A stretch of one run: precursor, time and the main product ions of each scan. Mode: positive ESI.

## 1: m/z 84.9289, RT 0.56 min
mass: 84.017; int: 1211,
mass: 84.929; int: 9999,
mass: 85.034; int: 745

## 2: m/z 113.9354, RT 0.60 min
mass: 79.023; int: 727,
mass: 80.912; int: 727,
mass: 87.012; int: 704,
mass: 113.936; int: 9999

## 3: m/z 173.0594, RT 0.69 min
mass: 84.928; int: 3547,
mass: 108.948; int: 878,
mass: 112.927; int: 676,
mass: 125.961; int: 1810,
mass: 130.938; int: 786,
mass: 131.904; int: 1279,
mass: 131.978; int: 9999,
mass: 136.910; int: 1115,
mass: 149.991; int: 6708,
mass: 155.080; int: 823,
mass: 156.940; int: 914,
mass: 161.983; int: 786,
mass: 162.015; int: 713,
mass: 173.058; int: 6782

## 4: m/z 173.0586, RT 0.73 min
mass: 84.928; int: 4074,
mass: 86.922; int: 879,
mass: 87.985; int: 1296,
mass: 97.961; int: 879,
mass: 102.943; int: 1111,
mass: 118.884; int: 879,
mass: 125.961; int: 1643,
mass: 131.909; int: 879,
mass: 131.979; int: 9999,
mass: 149.990; int: 7778,
mass: 151.010; int: 972,
mass: 155.085; int: 1134,
mass: 164.989; int: 903,
mass: 173.055; int: 3657

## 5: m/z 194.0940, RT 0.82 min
mass: 84.927; int: 1059,
mass: 99.958; int: 1108,
mass: 100.962; int: 1084,
mass: 134.916; int: 690,
mass: 135.020; int: 443,
mass: 136.022; int: 887,
mass: 151.001; int: 566,
mass: 154.950; int: 961,
mass: 155.951; int: 714,
mass: 157.992; int: 640,
mass: 170.953; int: 714,
mass: 175.975; int: 616,
mass: 194.098; int: 9999

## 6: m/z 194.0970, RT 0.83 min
mass: 84.931; int: 738,
mass: 98.953; int: 492,
mass: 108.931; int: 626,
mass: 109.929; int: 671,
mass: 130.975; int: 649,
mass: 135.019; int: 1276,
mass: 135.056; int: 1029,
mass: 136.023; int: 693,
mass: 136.906; int: 537,
mass: 151.045; int: 671,
mass: 163.037; int: 984,
mass: 170.927; int: 806,
mass: 184.044; int: 1006,
mass: 194.100; int: 9999

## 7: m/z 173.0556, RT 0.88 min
mass: 84.910; int: 808,
mass: 84.927; int: 1550,
mass: 87.982; int: 2184,
mass: 89.878; int: 851,
mass: 103.980; int: 808,
mass: 112.933; int: 873,
mass: 125.962; int: 2162,
mass: 131.903; int: 983,
mass: 131.979; int: 9999,
mass: 141.927; int: 1005,
mass: 143.972; int: 1813,
mass: 149.991; int: 5590,
mass: 161.988; int: 961,
mass: 173.058; int: 9936

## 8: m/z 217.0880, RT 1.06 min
mass: 86.934; int: 922,
mass: 114.978; int: 922,
mass: 116.016; int: 1409,
mass: 130.982; int: 1463,
mass: 134.962; int: 1950,
mass: 140.961; int: 948,
mass: 144.938; int: 948,
mass: 146.977; int: 1193,
mass: 148.991; int: 2059,
mass: 156.937; int: 1219,
mass: 157.017; int: 1193,
mass: 162.917; int: 1138,
mass: 170.945; int: 1463,
mass: 217.087; int: 9999

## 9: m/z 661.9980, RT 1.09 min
mass: 173.059; int: 1306,
mass: 253.060; int: 1543,
mass: 274.826; int: 1246,
mass: 452.387; int: 1127,
mass: 457.904; int: 1068,
mass: 475.231; int: 1395,
mass: 517.902; int: 1454,
mass: 526.829; int: 1068,
mass: 555.158; int: 1039,
mass: 564.805; int: 1543,
mass: 592.957; int: 1098,
mass: 622.025; int: 1454,
mass: 659.095; int: 1098,
mass: 659.984; int: 9999

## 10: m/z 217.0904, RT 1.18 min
mass: 102.941; int: 1246,
mass: 125.963; int: 840,
mass: 130.974; int: 1273,
mass: 133.906; int: 1057,
mass: 145.918; int: 1111,
mass: 153.980; int: 1463,
mass: 171.929; int: 1057,
mass: 176.980; int: 867,
mass: 182.132; int: 1517,
mass: 184.101; int: 922,
mass: 195.911; int: 1084,
mass: 200.913; int: 1273,
mass: 207.040; int: 1301,
mass: 217.089; int: 9999

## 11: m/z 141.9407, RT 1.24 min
mass: 81.913; int: 802,
mass: 96.944; int: 802,
mass: 96.997; int: 802,
mass: 97.941; int: 9999,
mass: 98.942; int: 551,
mass: 99.929; int: 601,
mass: 107.924; int: 877,
mass: 113.935; int: 4260,
mass: 114.036; int: 802,
mass: 115.953; int: 2956,
mass: 124.943; int: 827,
mass: 130.006; int: 1254,
mass: 131.951; int: 1654,
mass: 140.084; int: 952

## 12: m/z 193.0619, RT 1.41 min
mass: 111.905; int: 4647,
mass: 123.938; int: 3332,
mass: 130.978; int: 7578,
mass: 131.977; int: 4039,
mass: 133.061; int: 3940,
mass: 135.020; int: 9999,
mass: 136.022; int: 3029,
mass: 138.100; int: 4848,
mass: 147.968; int: 3940,
mass: 148.966; int: 3536,
mass: 152.880; int: 4345,
mass: 152.952; int: 3536,
mass: 162.047; int: 4848,
mass: 164.969; int: 4647

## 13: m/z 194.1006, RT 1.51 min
mass: 90.940; int: 883,
mass: 107.021; int: 1013,
mass: 113.032; int: 1741,
mass: 135.019; int: 4338,
mass: 136.905; int: 1039,
mass: 136.928; int: 857,
mass: 155.973; int: 1481,
mass: 162.998; int: 1142,
mass: 167.121; int: 883,
mass: 170.942; int: 1455,
mass: 170.972; int: 1481,
mass: 172.936; int: 1039,
mass: 176.987; int: 1221,
mass: 194.100; int: 9999

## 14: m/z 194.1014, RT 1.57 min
mass: 98.931; int: 671,
mass: 100.904; int: 1017,
mass: 116.961; int: 649,
mass: 129.920; int: 779,
mass: 131.931; int: 714,
mass: 135.021; int: 6537,
mass: 136.023; int: 866,
mass: 149.086; int: 1125,
mass: 151.930; int: 671,
mass: 164.995; int: 649,
mass: 170.891; int: 779,
mass: 177.044; int: 649,
mass: 188.905; int: 736,
mass: 194.097; int: 9999

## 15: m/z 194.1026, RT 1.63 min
mass: 101.919; int: 677,
mass: 107.020; int: 890,
mass: 134.986; int: 1083,
mass: 135.019; int: 5297,
mass: 146.970; int: 851,
mass: 154.946; int: 638,
mass: 170.945; int: 909,
mass: 174.957; int: 986,
mass: 175.097; int: 870,
mass: 177.936; int: 735,
mass: 180.950; int: 561,
mass: 184.031; int: 638,
mass: 189.029; int: 638,
mass: 194.099; int: 9999

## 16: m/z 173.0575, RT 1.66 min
mass: 84.927; int: 4768,
mass: 87.982; int: 1623,
mass: 89.880; int: 953,
mass: 112.872; int: 1005,
mass: 131.903; int: 2474,
mass: 131.978; int: 6337,
mass: 132.865; int: 980,
mass: 136.915; int: 1315,
mass: 143.973; int: 980,
mass: 148.989; int: 980,
mass: 149.991; int: 3325,
mass: 154.912; int: 980,
mass: 155.973; int: 1031,
mass: 173.059; int: 9999

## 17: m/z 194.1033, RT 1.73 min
mass: 87.014; int: 6468,
mass: 89.028; int: 7061,
mass: 103.956; int: 7061,
mass: 113.933; int: 6468,
mass: 124.929; int: 7451,
mass: 129.030; int: 9411,
mass: 130.978; int: 4313,
mass: 135.017; int: 9999,
mass: 140.933; int: 5491,
mass: 154.923; int: 5491,
mass: 164.959; int: 6468,
mass: 170.952; int: 8434,
mass: 174.954; int: 6078,
mass: 177.995; int: 9022

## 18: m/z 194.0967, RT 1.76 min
mass: 89.029; int: 713,
mass: 133.040; int: 1449,
mass: 133.061; int: 926,
mass: 135.017; int: 807,
mass: 138.044; int: 1116,
mass: 147.931; int: 926,
mass: 152.938; int: 1021,
mass: 169.966; int: 879,
mass: 170.953; int: 831,
mass: 175.066; int: 1258,
mass: 179.965; int: 1116,
mass: 180.956; int: 1045,
mass: 184.090; int: 855,
mass: 194.100; int: 9999

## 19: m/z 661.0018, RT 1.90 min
mass: 218.115; int: 3938,
mass: 304.858; int: 5250,
mass: 358.849; int: 3533,
mass: 386.811; int: 3434,
mass: 443.065; int: 3434,
mass: 509.067; int: 5857,
mass: 522.893; int: 3332,
mass: 525.112; int: 3230,
mass: 539.956; int: 4848,
mass: 539.993; int: 3131,
mass: 603.836; int: 3533,
mass: 622.033; int: 9999,
mass: 633.512; int: 3737,
mass: 658.991; int: 9393

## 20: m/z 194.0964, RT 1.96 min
mass: 84.929; int: 857,
mass: 89.029; int: 943,
mass: 135.020; int: 4514,
mass: 136.896; int: 1200,
mass: 137.077; int: 1114,
mass: 141.949; int: 1028,
mass: 151.930; int: 829,
mass: 152.977; int: 886,
mass: 162.059; int: 1285,
mass: 166.955; int: 914,
mass: 166.987; int: 1057,
mass: 169.947; int: 1114,
mass: 180.947; int: 2400,
mass: 194.099; int: 9999

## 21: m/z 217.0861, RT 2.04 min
mass: 113.031; int: 973,
mass: 124.059; int: 895,
mass: 130.001; int: 895,
mass: 133.904; int: 895,
mass: 137.011; int: 1289,
mass: 143.971; int: 1131,
mass: 156.958; int: 842,
mass: 157.874; int: 1079,
mass: 176.969; int: 1289,
mass: 188.901; int: 842,
mass: 191.032; int: 842,
mass: 192.994; int: 1131,
mass: 215.033; int: 842,
mass: 217.087; int: 9999

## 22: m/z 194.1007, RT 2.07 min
mass: 89.029; int: 1153,
mass: 107.020; int: 817,
mass: 111.908; int: 1178,
mass: 135.021; int: 3342,
mass: 136.022; int: 817,
mass: 148.971; int: 1587,
mass: 148.994; int: 1058,
mass: 151.979; int: 1106,
mass: 164.970; int: 937,
mass: 169.937; int: 865,
mass: 170.959; int: 1538,
mass: 174.070; int: 817,
mass: 175.079; int: 986,
mass: 194.098; int: 9999

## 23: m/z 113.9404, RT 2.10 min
mass: 83.031; int: 867,
mass: 90.919; int: 2040,
mass: 94.997; int: 609,
mass: 98.991; int: 533,
mass: 100.001; int: 776,
mass: 100.916; int: 1522,
mass: 113.937; int: 9999

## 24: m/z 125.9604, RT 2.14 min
mass: 84.930; int: 9999,
mass: 94.939; int: 1000,
mass: 102.941; int: 928,
mass: 108.023; int: 1333,
mass: 116.943; int: 500

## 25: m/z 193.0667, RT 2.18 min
mass: 80.964; int: 3105,
mass: 98.978; int: 1894,
mass: 99.959; int: 1590,
mass: 123.091; int: 2575,
mass: 125.938; int: 3257,
mass: 131.983; int: 2651,
mass: 135.018; int: 8105,
mass: 153.026; int: 2802,
mass: 164.898; int: 1742,
mass: 164.962; int: 2273,
mass: 169.932; int: 3864,
mass: 193.067; int: 9999

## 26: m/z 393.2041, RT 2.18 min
mass: 79.023; int: 1096,
mass: 142.968; int: 1315,
mass: 208.000; int: 1398,
mass: 226.876; int: 1424,
mass: 228.849; int: 1096,
mass: 285.167; int: 1123,
mass: 317.027; int: 1178,
mass: 325.225; int: 1205,
mass: 337.993; int: 1452,
mass: 348.991; int: 1233,
mass: 351.943; int: 1369,
mass: 357.971; int: 1260,
mass: 360.002; int: 2411,
mass: 393.200; int: 9999

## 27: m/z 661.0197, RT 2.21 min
mass: 226.892; int: 5762,
mass: 304.969; int: 7799,
mass: 334.171; int: 7799,
mass: 372.853; int: 5595,
mass: 434.346; int: 6273,
mass: 454.832; int: 6781,
mass: 491.908; int: 6102,
mass: 508.087; int: 6613,
mass: 526.876; int: 6781,
mass: 547.005; int: 5427,
mass: 586.997; int: 6102,
mass: 587.659; int: 5595,
mass: 640.995; int: 9999,
mass: 641.489; int: 5934

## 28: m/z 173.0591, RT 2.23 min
mass: 84.928; int: 903,
mass: 87.984; int: 2159,
mass: 118.936; int: 720,
mass: 125.959; int: 1240,
mass: 131.014; int: 704,
mass: 131.907; int: 2328,
mass: 131.979; int: 5605,
mass: 141.936; int: 582,
mass: 149.922; int: 689,
mass: 149.993; int: 5434,
mass: 151.027; int: 567,
mass: 154.943; int: 720,
mass: 155.958; int: 628,
mass: 173.058; int: 9999

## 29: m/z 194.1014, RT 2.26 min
mass: 84.930; int: 1081,
mass: 99.957; int: 861,
mass: 112.960; int: 817,
mass: 117.975; int: 1037,
mass: 133.061; int: 706,
mass: 135.020; int: 3686,
mass: 136.908; int: 706,
mass: 137.026; int: 751,
mass: 153.071; int: 1037,
mass: 159.094; int: 817,
mass: 162.017; int: 1059,
mass: 164.960; int: 684,
mass: 170.944; int: 1611,
mass: 194.097; int: 9999

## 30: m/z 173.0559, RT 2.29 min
mass: 80.962; int: 920,
mass: 84.929; int: 1655,
mass: 87.983; int: 2345,
mass: 111.054; int: 989,
mass: 121.962; int: 1172,
mass: 129.983; int: 965,
mass: 130.949; int: 1080,
mass: 131.013; int: 989,
mass: 131.906; int: 3540,
mass: 131.979; int: 9999,
mass: 149.920; int: 2413,
mass: 149.990; int: 7470,
mass: 154.946; int: 873,
mass: 173.058; int: 9770

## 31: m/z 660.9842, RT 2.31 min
mass: 215.043; int: 8600,
mass: 243.033; int: 7597,
mass: 316.835; int: 7197,
mass: 369.800; int: 9999,
mass: 405.284; int: 7399,
mass: 470.947; int: 7197,
mass: 496.521; int: 7399,
mass: 536.945; int: 7597,
mass: 551.415; int: 8398,
mass: 552.962; int: 8200,
mass: 553.259; int: 7997,
mass: 570.086; int: 7399,
mass: 625.157; int: 8200,
mass: 641.004; int: 9796

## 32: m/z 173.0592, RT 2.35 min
mass: 84.927; int: 1377,
mass: 87.984; int: 946,
mass: 89.912; int: 731,
mass: 90.873; int: 1377,
mass: 103.979; int: 860,
mass: 115.050; int: 559,
mass: 125.967; int: 752,
mass: 131.902; int: 2365,
mass: 131.978; int: 9999,
mass: 132.982; int: 839,
mass: 143.976; int: 710,
mass: 149.992; int: 4838,
mass: 150.992; int: 624,
mass: 173.058; int: 6000

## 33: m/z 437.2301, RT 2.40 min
mass: 90.945; int: 810,
mass: 120.056; int: 695,
mass: 142.879; int: 753,
mass: 205.854; int: 695,
mass: 228.047; int: 772,
mass: 232.949; int: 753,
mass: 338.893; int: 753,
mass: 373.371; int: 772,
mass: 375.879; int: 926,
mass: 389.988; int: 1023,
mass: 390.237; int: 1177,
mass: 398.988; int: 810,
mass: 425.514; int: 810,
mass: 437.226; int: 9999

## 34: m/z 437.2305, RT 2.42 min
mass: 80.915; int: 752,
mass: 90.947; int: 863,
mass: 146.040; int: 885,
mass: 208.893; int: 840,
mass: 258.964; int: 774,
mass: 310.893; int: 796,
mass: 322.193; int: 973,
mass: 325.740; int: 1084,
mass: 357.900; int: 818,
mass: 365.765; int: 863,
mass: 391.007; int: 796,
mass: 393.965; int: 995,
mass: 404.466; int: 774,
mass: 437.232; int: 9999

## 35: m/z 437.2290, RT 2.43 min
mass: 172.918; int: 734,
mass: 192.921; int: 853,
mass: 207.859; int: 714,
mass: 231.058; int: 774,
mass: 241.845; int: 833,
mass: 312.812; int: 754,
mass: 346.087; int: 1052,
mass: 353.376; int: 972,
mass: 367.832; int: 933,
mass: 389.837; int: 1052,
mass: 399.293; int: 893,
mass: 403.789; int: 912,
mass: 435.155; int: 833,
mass: 437.231; int: 9999

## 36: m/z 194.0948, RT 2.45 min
mass: 84.928; int: 1612,
mass: 99.962; int: 987,
mass: 107.930; int: 797,
mass: 112.962; int: 778,
mass: 126.944; int: 1100,
mass: 135.018; int: 1556,
mass: 146.983; int: 854,
mass: 148.049; int: 1423,
mass: 154.962; int: 797,
mass: 155.087; int: 759,
mass: 161.032; int: 835,
mass: 171.942; int: 740,
mass: 180.909; int: 968,
mass: 194.099; int: 9999

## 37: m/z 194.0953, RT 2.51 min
mass: 99.053; int: 596,
mass: 112.967; int: 596,
mass: 116.973; int: 749,
mass: 121.071; int: 688,
mass: 135.021; int: 3242,
mass: 136.021; int: 1009,
mass: 141.952; int: 810,
mass: 142.021; int: 780,
mass: 151.931; int: 657,
mass: 158.983; int: 917,
mass: 165.047; int: 718,
mass: 173.082; int: 718,
mass: 187.936; int: 627,
mass: 194.098; int: 9999

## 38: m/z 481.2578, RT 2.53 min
mass: 224.039; int: 1329,
mass: 253.087; int: 1057,
mass: 313.031; int: 1450,
mass: 351.163; int: 1148,
mass: 367.789; int: 1178,
mass: 374.801; int: 1088,
mass: 391.853; int: 1481,
mass: 393.068; int: 1420,
mass: 408.007; int: 1178,
mass: 414.915; int: 1481,
mass: 433.056; int: 1178,
mass: 441.285; int: 1117,
mass: 441.490; int: 1268,
mass: 481.264; int: 9999

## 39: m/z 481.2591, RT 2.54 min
mass: 168.926; int: 684,
mass: 178.112; int: 701,
mass: 232.955; int: 718,
mass: 239.077; int: 684,
mass: 264.790; int: 923,
mass: 328.916; int: 718,
mass: 344.802; int: 769,
mass: 386.936; int: 871,
mass: 409.882; int: 803,
mass: 412.437; int: 837,
mass: 441.136; int: 752,
mass: 454.156; int: 1213,
mass: 479.179; int: 940,
mass: 481.261; int: 9999

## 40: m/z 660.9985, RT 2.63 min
mass: 304.851; int: 8950,
mass: 347.981; int: 7194,
mass: 351.106; int: 7372,
mass: 358.426; int: 6843,
mass: 417.948; int: 9999,
mass: 426.245; int: 9127,
mass: 457.987; int: 6843,
mass: 500.931; int: 6843,
mass: 513.673; int: 6492,
mass: 558.488; int: 8772,
mass: 568.531; int: 6319,
mass: 611.060; int: 6843,
mass: 616.402; int: 6319,
mass: 658.621; int: 8248

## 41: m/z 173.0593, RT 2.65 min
mass: 84.928; int: 1402,
mass: 86.065; int: 1172,
mass: 87.986; int: 1471,
mass: 90.874; int: 1288,
mass: 113.911; int: 920,
mass: 121.998; int: 1471,
mass: 125.959; int: 2092,
mass: 130.912; int: 989,
mass: 131.904; int: 1586,
mass: 131.981; int: 6484,
mass: 132.978; int: 1011,
mass: 145.073; int: 1265,
mass: 149.991; int: 9999,
mass: 173.058; int: 9379

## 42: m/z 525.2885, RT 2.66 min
mass: 136.914; int: 1136,
mass: 284.774; int: 1385,
mass: 318.076; int: 1025,
mass: 328.370; int: 1163,
mass: 351.105; int: 1108,
mass: 392.399; int: 1302,
mass: 442.855; int: 1108,
mass: 444.859; int: 1440,
mass: 448.825; int: 1468,
mass: 451.546; int: 1053,
mass: 469.421; int: 1108,
mass: 518.014; int: 1163,
mass: 522.337; int: 1163,
mass: 525.285; int: 9999

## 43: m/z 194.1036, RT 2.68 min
mass: 99.957; int: 9999,
mass: 107.021; int: 4365,
mass: 135.019; int: 8389,
mass: 136.954; int: 4365,
mass: 138.913; int: 4136,
mass: 138.979; int: 5517,
mass: 148.997; int: 4826,
mass: 149.075; int: 5858,
mass: 155.948; int: 3331,
mass: 162.061; int: 4251,
mass: 165.080; int: 4826,
mass: 167.001; int: 3446,
mass: 167.118; int: 3102,
mass: 170.935; int: 5399

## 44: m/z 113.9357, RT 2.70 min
mass: 88.919; int: 1105,
mass: 108.931; int: 1048,
mass: 113.936; int: 9999

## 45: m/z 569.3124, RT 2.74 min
mass: 122.032; int: 405,
mass: 191.006; int: 405,
mass: 348.902; int: 462,
mass: 358.898; int: 405,
mass: 404.913; int: 462,
mass: 425.131; int: 416,
mass: 472.311; int: 405,
mass: 474.836; int: 543,
mass: 487.019; int: 462,
mass: 490.574; int: 405,
mass: 493.880; int: 590,
mass: 517.974; int: 393,
mass: 543.904; int: 405,
mass: 569.311; int: 9999

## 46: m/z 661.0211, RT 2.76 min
mass: 250.125; int: 8539,
mass: 323.021; int: 8121,
mass: 362.843; int: 6873,
mass: 416.966; int: 8121,
mass: 431.969; int: 6873,
mass: 472.732; int: 7082,
mass: 482.354; int: 8330,
mass: 496.777; int: 8121,
mass: 569.021; int: 7913,
mass: 585.848; int: 9790,
mass: 593.027; int: 7704,
mass: 627.228; int: 7499,
mass: 640.989; int: 9999,
mass: 650.501; int: 8121

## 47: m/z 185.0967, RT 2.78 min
mass: 84.930; int: 1864,
mass: 88.920; int: 983,
mass: 97.939; int: 1108,
mass: 101.921; int: 2342,
mass: 112.967; int: 1688,
mass: 114.943; int: 881,
mass: 125.965; int: 907,
mass: 127.068; int: 1260,
mass: 143.974; int: 2922,
mass: 146.951; int: 881,
mass: 152.020; int: 1385,
mass: 161.986; int: 1133,
mass: 163.091; int: 1864,
mass: 185.096; int: 9999

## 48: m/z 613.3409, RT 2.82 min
mass: 122.108; int: 1023,
mass: 243.030; int: 864,
mass: 243.925; int: 886,
mass: 327.068; int: 795,
mass: 337.191; int: 1000,
mass: 438.744; int: 1409,
mass: 465.024; int: 795,
mass: 522.929; int: 1227,
mass: 535.960; int: 1227,
mass: 588.940; int: 1091,
mass: 610.336; int: 1772,
mass: 611.348; int: 1205,
mass: 611.582; int: 909,
mass: 613.345; int: 9999

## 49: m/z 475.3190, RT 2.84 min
mass: 80.916; int: 1597,
mass: 229.024; int: 1256,
mass: 241.100; int: 1099,
mass: 247.059; int: 1256,
mass: 248.933; int: 1047,
mass: 252.870; int: 1308,
mass: 254.873; int: 1152,
mass: 265.050; int: 1492,
mass: 298.760; int: 1021,
mass: 353.878; int: 1021,
mass: 439.809; int: 1125,
mass: 454.886; int: 2539,
mass: 458.927; int: 1125,
mass: 475.322; int: 9999

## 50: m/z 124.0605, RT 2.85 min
mass: 84.022; int: 476,
mass: 84.928; int: 590,
mass: 90.920; int: 929,
mass: 95.049; int: 862,
mass: 98.931; int: 816,
mass: 99.921; int: 703,
mass: 113.938; int: 1882,
mass: 115.919; int: 975,
mass: 124.062; int: 9999

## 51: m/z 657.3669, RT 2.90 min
mass: 124.060; int: 4106,
mass: 160.013; int: 3789,
mass: 230.817; int: 3789,
mass: 252.941; int: 4211,
mass: 268.154; int: 3789,
mass: 281.776; int: 4106,
mass: 432.379; int: 4106,
mass: 497.275; int: 4841,
mass: 521.921; int: 3999,
mass: 551.559; int: 4106,
mass: 580.704; int: 4106,
mass: 640.994; int: 9999,
mass: 641.488; int: 4421,
mass: 657.362; int: 8525

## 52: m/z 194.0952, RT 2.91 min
mass: 99.958; int: 1329,
mass: 107.018; int: 2081,
mass: 109.985; int: 2081,
mass: 135.020; int: 9999,
mass: 135.054; int: 1618,
mass: 136.020; int: 2312,
mass: 144.956; int: 1965,
mass: 148.985; int: 1561,
mass: 151.924; int: 1965,
mass: 152.943; int: 2312,
mass: 158.005; int: 2138,
mass: 163.054; int: 4162,
mass: 164.969; int: 2196,
mass: 178.981; int: 1908

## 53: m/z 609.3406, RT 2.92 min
mass: 142.970; int: 926,
mass: 260.904; int: 972,
mass: 279.801; int: 926,
mass: 283.104; int: 903,
mass: 304.892; int: 1157,
mass: 436.436; int: 1134,
mass: 482.818; int: 1319,
mass: 487.923; int: 1019,
mass: 494.184; int: 903,
mass: 497.113; int: 972,
mass: 535.453; int: 1065,
mass: 547.497; int: 926,
mass: 559.334; int: 1134,
mass: 609.336; int: 9999

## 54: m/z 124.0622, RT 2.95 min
mass: 81.906; int: 680,
mass: 84.928; int: 680,
mass: 99.919; int: 2267,
mass: 111.007; int: 708,
mass: 114.935; int: 1020,
mass: 115.915; int: 935,
mass: 124.060; int: 9999

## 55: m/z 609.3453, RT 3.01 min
mass: 148.996; int: 579,
mass: 153.071; int: 727,
mass: 160.018; int: 628,
mass: 254.873; int: 677,
mass: 289.820; int: 826,
mass: 365.133; int: 628,
mass: 392.746; int: 843,
mass: 410.445; int: 612,
mass: 471.113; int: 579,
mass: 500.694; int: 612,
mass: 511.732; int: 727,
mass: 556.541; int: 677,
mass: 593.607; int: 744,
mass: 609.337; int: 9999

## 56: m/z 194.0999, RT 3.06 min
mass: 84.929; int: 920,
mass: 102.942; int: 579,
mass: 109.899; int: 608,
mass: 115.987; int: 682,
mass: 116.968; int: 475,
mass: 135.020; int: 1557,
mass: 149.111; int: 623,
mass: 155.015; int: 698,
mass: 167.012; int: 549,
mass: 170.892; int: 445,
mass: 170.946; int: 549,
mass: 181.012; int: 519,
mass: 183.988; int: 519,
mass: 194.099; int: 9999

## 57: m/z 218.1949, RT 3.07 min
mass: 81.041; int: 946,
mass: 83.018; int: 1135,
mass: 88.048; int: 865,
mass: 130.977; int: 1676,
mass: 134.868; int: 973,
mass: 156.018; int: 1054,
mass: 163.027; int: 1243,
mass: 174.038; int: 865,
mass: 176.993; int: 2432,
mass: 186.051; int: 973,
mass: 187.987; int: 1108,
mass: 194.089; int: 1000,
mass: 195.001; int: 1216,
mass: 218.194; int: 9999

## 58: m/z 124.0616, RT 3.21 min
mass: 83.027; int: 662,
mass: 84.931; int: 1055,
mass: 96.964; int: 488,
mass: 98.910; int: 520,
mass: 99.919; int: 441,
mass: 113.935; int: 1339,
mass: 115.915; int: 551,
mass: 121.993; int: 583,
mass: 124.060; int: 9999

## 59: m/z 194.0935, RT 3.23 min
mass: 81.017; int: 2429,
mass: 81.889; int: 2713,
mass: 84.929; int: 3220,
mass: 89.029; int: 2203,
mass: 99.956; int: 1807,
mass: 112.926; int: 1921,
mass: 123.091; int: 2147,
mass: 134.855; int: 2429,
mass: 135.021; int: 9999,
mass: 136.023; int: 3954,
mass: 146.995; int: 2203,
mass: 148.965; int: 2259,
mass: 151.026; int: 2655,
mass: 152.865; int: 2147

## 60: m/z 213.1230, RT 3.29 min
mass: 84.930; int: 4323,
mass: 107.058; int: 1039,
mass: 111.011; int: 1932,
mass: 115.050; int: 966,
mass: 125.961; int: 4372,
mass: 127.009; int: 1256,
mass: 131.907; int: 1691,
mass: 143.923; int: 1208,
mass: 143.974; int: 1183,
mass: 149.912; int: 1111,
mass: 171.948; int: 1208,
mass: 195.110; int: 1811,
mass: 201.086; int: 1111,
mass: 213.127; int: 9999

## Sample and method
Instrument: maXis
Sample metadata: run type: blank
Data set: 20200205 FecalKit LCMS Evaluation
Keywords: fecal, swabs
MassIVE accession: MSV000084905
